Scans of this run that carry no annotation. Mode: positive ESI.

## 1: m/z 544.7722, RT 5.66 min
136.076	15
167.081	14
183.148	18
212.101	68
213.107	17
281.148	14
299.132	22
300.113	51
317.146	100
330.156	17
337.226	21
365.218	16
477.276	14
528.283	15

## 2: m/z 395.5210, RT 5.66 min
197.025	12
245.126	13
289.139	15
320.813	16
325.181	13
330.151	23
343.180	19
347.153	12
374.676	21
374.896	12
380.180	13
380.846	22
389.845	100
390.188	37

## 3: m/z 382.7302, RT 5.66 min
115.087	32
116.069	30
136.078	61
169.138	23
184.151	23
211.147	100
245.114	91
246.117	35
306.227	30
308.197	37
310.213	25
324.228	32
351.229	23
379.270	43

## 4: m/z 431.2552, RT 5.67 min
148.058	5
183.148	13
184.150	5
211.144	19
212.146	5
245.113	100
246.115	17
308.196	18
309.198	7
393.290	8
405.255	9
407.259	5
421.285	13
422.286	6

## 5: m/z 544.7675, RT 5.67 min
183.148	15
211.144	16
212.104	76
220.095	16
261.132	20
263.139	17
281.155	24
299.127	16
300.120	100
301.122	23
317.152	90
318.157	26
337.224	23
408.188	14

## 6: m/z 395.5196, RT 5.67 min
116.069	65
136.076	43
227.095	28
314.844	28
330.173	27
337.194	26
337.833	33
352.842	41
358.159	30
359.165	28
380.191	27
380.845	29
389.849	100
390.176	89

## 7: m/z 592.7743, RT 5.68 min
116.070	20
211.146	15
245.122	20
326.205	35
329.180	13
355.063	13
478.311	17
574.770	13
583.774	39
584.272	16
584.754	15
584.804	16
585.273	13
592.774	100

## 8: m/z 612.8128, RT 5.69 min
102.056	23
120.080	42
217.131	54
245.127	63
249.118	21
267.130	22
326.173	19
346.172	25
356.074	23
364.191	100
479.751	70
480.250	19
536.283	19
612.812	33

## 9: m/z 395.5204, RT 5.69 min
116.068	49
183.147	32
311.159	39
315.158	36
342.165	34
353.168	39
381.176	45
381.889	33
382.209	42
383.850	32
385.716	33
389.182	42
389.850	62
390.176	100

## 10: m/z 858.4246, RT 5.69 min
245.115	6
308.201	5
341.182	41
342.168	100
343.172	15
421.275	7
441.228	6
489.231	9
548.800	5
613.815	5
617.410	6
687.361	5
736.371	5
748.434	5

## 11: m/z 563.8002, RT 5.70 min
102.054	11
120.078	14
169.133	18
169.153	11
183.151	21
197.127	16
211.150	17
244.131	83
310.214	14
341.182	100
342.183	37
395.228	14
459.743	13
551.836	15

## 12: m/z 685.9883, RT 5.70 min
102.057	14
120.080	16
130.051	12
147.075	16
148.060	59
201.084	14
217.092	13
231.086	13
235.093	100
447.165	12
465.195	12
559.002	12
565.288	11
684.392	11

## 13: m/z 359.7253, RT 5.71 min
116.071	100
120.081	24
126.052	15
129.106	13
169.133	29
183.145	13
197.127	26
211.157	15
217.132	12
251.175	23
294.185	32
295.194	18
308.194	31
310.231	17

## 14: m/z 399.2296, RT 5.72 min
101.074	19
116.070	100
117.070	11
120.080	28
169.132	25
169.158	12
197.134	17
217.143	15
226.112	11
227.099	19
245.130	16
342.180	23
343.186	12
359.235	10

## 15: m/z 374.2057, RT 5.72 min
98.060	19
120.045	72
121.043	12
130.051	28
146.060	21
147.075	24
158.061	100
159.063	47
160.075	26
198.126	22
198.147	12
216.136	44
228.138	52
229.146	23

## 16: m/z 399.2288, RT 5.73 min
101.072	37
116.071	100
117.075	9
120.079	16
169.132	18
197.129	30
217.137	14
226.115	9
227.104	15
294.178	12
342.183	21
343.179	10
358.211	18
375.241	10

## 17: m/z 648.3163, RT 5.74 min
102.056	13
197.138	25
201.124	32
212.103	18
229.155	100
245.114	14
361.207	16
509.622	13
519.813	15
527.464	12
555.521	13
560.676	13
616.692	17
646.301	15

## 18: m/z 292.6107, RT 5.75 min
110.070	13
113.964	12
115.015	11
115.959	100
127.987	15
133.970	46
141.990	10
169.014	11
182.078	10
183.024	12
184.051	10
195.010	18
225.839	13
255.024	10

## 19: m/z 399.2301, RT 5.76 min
101.071	22
116.071	100
120.082	9
126.054	8
169.135	22
195.113	8
197.130	33
217.134	18
226.119	7
227.103	33
245.128	24
294.182	10
342.181	22
358.217	7

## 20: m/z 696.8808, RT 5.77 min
185.095	19
197.131	25
230.113	29
258.107	54
310.220	15
350.172	22
409.216	15
437.210	35
568.330	100
568.834	35
569.330	19
687.875	40
688.383	18
696.884	18

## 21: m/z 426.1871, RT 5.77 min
116.071	58
139.113	42
185.135	24
197.128	25
203.127	53
296.160	23
353.669	26
354.662	100
355.166	85
355.664	40
368.655	55
369.153	42
369.669	23
417.673	38

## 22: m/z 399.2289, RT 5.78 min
101.071	27
116.071	100
117.074	9
120.081	13
169.133	19
195.112	8
197.128	34
217.133	14
226.117	7
227.102	34
245.129	25
294.179	10
342.181	26
358.213	10

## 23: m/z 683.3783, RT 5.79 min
127.090	26
155.082	41
211.144	15
240.178	16
268.164	100
339.244	23
339.259	24
367.228	77
386.697	13
452.335	20
480.322	44
489.267	19
594.364	14
683.380	37

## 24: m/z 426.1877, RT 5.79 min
116.070	32
185.118	10
313.147	15
345.658	18
346.161	11
353.661	12
354.661	100
355.159	34
368.656	50
369.158	13
369.661	12
417.681	33
418.172	31
418.207	15

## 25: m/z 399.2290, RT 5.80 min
101.071	27
116.070	100
117.074	8
120.081	12
169.132	16
197.128	26
217.133	11
226.118	7
227.103	32
228.106	4
245.128	22
294.183	11
342.183	23
358.214	11

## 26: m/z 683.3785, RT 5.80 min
127.086	19
155.080	90
213.122	29
240.172	26
268.165	100
269.160	19
339.238	46
342.175	21
367.232	84
368.238	30
452.331	39
480.319	44
654.388	19
683.381	40

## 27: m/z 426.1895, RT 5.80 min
116.072	17
305.138	12
345.665	11
346.146	20
347.139	19
353.675	17
354.662	100
355.161	54
355.659	36
368.154	12
368.654	48
369.157	35
417.678	13
418.177	22

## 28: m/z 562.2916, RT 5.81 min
116.074	6
120.085	13
166.085	11
217.136	7
226.159	7
244.131	26
245.125	13
263.138	100
264.140	12
341.182	36
342.186	11
374.168	7
392.186	6
488.764	8

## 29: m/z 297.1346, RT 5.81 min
120.085	13
132.045	33
144.081	14
147.054	27
186.069	13
187.086	100
188.090	22
214.063	42
215.071	20
217.134	14
268.098	13
271.056	15
281.025	12
297.139	12

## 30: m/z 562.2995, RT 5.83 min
120.078	12
166.086	9
197.136	11
209.092	12
211.143	10
221.095	9
244.129	30
245.113	40
263.138	100
264.135	14
326.170	12
341.181	71
342.185	13
352.718	11

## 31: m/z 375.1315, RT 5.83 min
118.088	6
120.081	100
131.049	6
177.050	6
201.124	6
229.134	8
250.080	9
264.082	15
287.010	6
303.115	6
335.160	6
355.219	8
357.067	6
362.139	6

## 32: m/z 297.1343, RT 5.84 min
107.088	18
126.061	18
132.044	55
187.084	100
191.078	27
195.027	22
214.060	18
214.081	26
215.066	36
223.053	21
268.092	23
269.034	23
271.053	51
281.017	33

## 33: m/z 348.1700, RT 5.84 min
102.054	5
103.057	4
120.080	100
121.089	4
199.105	8
217.137	9
227.104	22
245.125	20
326.167	4

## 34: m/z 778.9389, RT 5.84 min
199.110	7
245.113	100
246.118	8
280.166	7
421.241	6
439.258	7
439.272	8
441.227	11
441.256	10
442.233	6
478.266	5
656.387	9
656.907	6
657.408	7

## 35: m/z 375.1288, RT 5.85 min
116.069	11
118.083	17
120.081	100
121.084	13
165.164	8
183.150	9
216.148	10
218.870	9
227.106	14
228.126	9
261.119	9
327.063	11
348.912	9
352.093	10

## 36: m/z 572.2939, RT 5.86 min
120.079	16
213.120	17
244.130	56
245.128	15
328.672	22
337.196	24
341.180	100
342.183	37
351.182	32
351.212	29
488.243	14
498.776	15
515.944	14
570.337	22

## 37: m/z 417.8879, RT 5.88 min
102.054	63
116.071	29
116.090	21
130.052	28
169.133	18
187.146	100
188.146	21
189.088	20
215.140	78
217.092	20
251.159	26
297.174	21
364.234	39
413.201	19

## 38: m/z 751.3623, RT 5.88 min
120.081	24
185.093	16
199.104	17
217.134	22
227.102	34
233.128	28
245.125	18
261.125	43
262.126	17
344.184	100
345.183	30
408.195	21
478.249	14
588.297	19

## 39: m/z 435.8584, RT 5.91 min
110.072	9
116.070	49
143.117	14
187.144	100
188.148	11
189.090	9
197.123	7
215.137	16
217.083	11
229.156	25
251.153	12
316.172	8
411.223	8
432.176	9

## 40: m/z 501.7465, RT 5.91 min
116.038	8
187.148	8
231.096	100
231.142	11
232.102	14
240.179	7
252.134	8
337.226	10
342.883	7
365.220	15
395.308	7
405.382	8
428.883	8
484.303	7

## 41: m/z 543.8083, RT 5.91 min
132.108	7
217.124	9
229.176	7
245.114	100
246.119	9
247.138	10
308.196	11
370.714	8
488.293	10
488.765	7
498.272	8
504.312	11
505.350	8
512.607	7

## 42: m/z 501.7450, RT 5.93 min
106.047	5
120.084	5
155.076	4
183.151	8
197.121	4
217.133	9
231.097	100
232.098	15
261.124	6
337.225	13
365.214	16
366.241	5
408.212	4
492.679	4

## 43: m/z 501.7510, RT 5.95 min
104.052	18
107.057	6
116.068	6
136.076	5
155.085	6
183.155	5
217.136	14
231.099	100
232.101	14
233.139	5
252.144	5
337.222	10
365.219	17
366.209	6

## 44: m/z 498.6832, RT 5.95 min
104.055	50
106.051	8
116.069	12
217.132	26
231.095	100
232.102	9
232.126	8
245.128	11
365.213	8
368.694	7
382.696	13
487.932	10
488.168	8
494.422	7

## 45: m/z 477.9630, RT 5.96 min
104.054	100
106.050	54
136.073	20
199.072	13
217.136	17
226.157	19
245.122	21
245.162	12
303.172	13
317.190	11
368.704	13
462.270	10
464.953	11
469.212	15

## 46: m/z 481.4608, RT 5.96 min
101.072	12
104.054	100
106.050	21
120.080	19
136.073	16
199.072	11
217.087	23
217.133	52
226.151	21
245.132	32
382.694	11
417.152	13
431.226	16
479.754	11

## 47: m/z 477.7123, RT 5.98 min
104.053	100
106.055	19
116.072	15
217.139	46
236.147	17
244.126	17
245.120	31
353.212	16
429.264	16
432.202	16
434.883	15
435.850	16
453.304	20
459.153	20

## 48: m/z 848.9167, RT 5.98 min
104.054	4
229.112	4
244.128	23
341.181	100
342.187	25
343.180	4
427.255	4
488.266	4
489.252	4
508.219	3
539.799	4
684.349	7
684.400	5
773.331	4

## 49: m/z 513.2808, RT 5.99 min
101.071	11
116.067	8
120.081	5
171.148	27
199.143	21
227.100	6
245.115	100
246.117	13
318.173	9
342.177	7
455.271	17
456.265	8
472.287	8
486.267	9

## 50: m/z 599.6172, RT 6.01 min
101.071	17
104.055	22
116.070	33
120.087	22
130.050	50
147.078	100
201.104	15
216.098	19
217.088	21
217.130	17
234.112	54
235.113	21
245.120	21
594.281	17

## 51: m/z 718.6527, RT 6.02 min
120.081	33
133.062	100
201.130	22
203.074	26
203.093	24
205.097	49
212.106	80
213.125	29
221.094	36
229.118	23
341.183	27
571.949	30
616.301	24
680.279	38

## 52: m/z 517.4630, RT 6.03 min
106.049	19
167.081	100
168.084	16
185.093	23
215.085	38
216.090	12
217.079	15
217.134	27
233.098	41
243.077	23
245.124	25
261.097	12
425.138	12
452.696	12

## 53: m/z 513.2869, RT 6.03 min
101.071	12
120.077	10
136.077	8
167.082	38
171.148	10
185.087	9
199.154	8
217.128	29
217.158	9
226.157	13
233.092	14
245.113	100
342.190	8
455.262	10

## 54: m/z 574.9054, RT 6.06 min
102.056	21
104.053	100
106.051	38
197.126	36
197.140	29
221.091	22
245.123	23
316.150	22
473.278	47
531.227	45
572.341	89
573.346	47
573.402	23
574.898	47

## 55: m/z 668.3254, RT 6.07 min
136.076	37
185.092	51
216.099	38
217.084	37
217.134	100
226.157	38
227.104	81
233.095	78
233.125	45
245.131	56
261.126	59
328.171	36
340.186	47
390.167	75

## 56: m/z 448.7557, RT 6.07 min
101.074	24
115.957	14
116.071	68
120.079	15
171.148	46
199.109	15
211.148	19
227.104	14
245.116	100
246.131	13
308.195	27
342.180	46
361.057	17
427.267	15

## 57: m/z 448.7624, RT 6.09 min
101.072	12
116.071	100
171.148	65
199.146	14
212.150	13
213.155	14
227.103	32
245.115	55
308.197	27
342.188	51
343.184	15
427.273	22
432.111	11
434.439	11

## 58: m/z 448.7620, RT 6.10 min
101.070	23
116.071	99
120.078	24
171.148	100
172.146	16
199.150	30
226.118	19
227.107	51
244.128	19
245.124	40
342.180	37
342.227	16
343.188	21
427.264	22

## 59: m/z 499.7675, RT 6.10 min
116.070	20
120.081	32
132.106	10
187.084	11
213.123	100
244.150	10
320.689	10
374.264	11
389.169	13
390.779	10
417.078	11
421.270	13
435.813	12
460.224	11

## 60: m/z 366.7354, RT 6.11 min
101.060	7
116.070	100
118.077	8
120.081	17
129.103	14
136.071	12
169.132	12
183.147	13
197.125	12
211.144	29
212.147	12
280.209	10
308.196	37
349.087	8

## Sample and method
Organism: Penicillium solitum
Mass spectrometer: compact
Preparation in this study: Cultures grown on Cheese Curd Agar, extracted with acetonitrile, analysed by LC-MS/MS on a Bruker compact instrument.
Sample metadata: medium: Cheese Curd Agar; extract: acetonitrile; method: LC-MS/MS, Bruker compact; genotype: wild type
Project: 20200304 WT laeA P.solitum extracts
Accession: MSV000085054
